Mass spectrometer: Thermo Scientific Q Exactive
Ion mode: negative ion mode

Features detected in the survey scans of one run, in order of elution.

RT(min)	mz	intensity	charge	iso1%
17.47	328.795	1.2e5	-	-
17.47	130.060	1.2e5	-	-
17.47	606.999	1.1e5	-	-
17.47	753.936	1.0e5	-	-
17.48	495.946	2.8e5	-	-
17.48	141.001	2.7e5	-	-
17.48	536.948	2.7e5	-	-
17.48	553.960	2.7e5	-	-
17.48	575.988	2.1e5	-	-
17.48	744.912	1.9e5	-	-
17.48	245.997	1.8e5	-	-
17.48	590.942	1.6e5	-	-
17.48	138.988	1.3e5	-	-
17.48	860.939	1.3e5	-	-
17.49	451.983	3.4e5	-	-
17.49	524.996	3.2e5	-	-
17.49	630.960	2.0e5	-	-
17.49	227.005	1.5e5	-	-
17.49	487.931	1.4e5	-	-
17.49	533.949	1.2e5	-	-
17.49	240.992	8.9e4	-	-
17.50	548.957	3.1e5	-	-
17.50	696.933	2.1e5	-	-
17.50	532.926	2.1e5	-	-
17.50	600.934	2.0e5	-	-
17.50	614.929	2.0e5	-	-
17.50	646.878	1.7e5	-	-
17.50	662.909	1.7e5	-	-
17.50	674.950	1.6e5	-	-
17.50	365.964	1.5e5	-	-
17.50	517.453	1.3e5	-	-
17.50	280.969	1.2e5	-	-
17.50	606.942	1.1e5	-	-
17.50	362.972	8.5e4	-	-
17.50	307.003	8.2e4	-	-
17.51	369.980	3.5e5	-	-
17.51	99.038	3.4e5	-	-
17.51	384.951	3.4e5	-	-
17.51	466.954	3.0e5	-	-
17.51	196.983	2.7e5	-	-
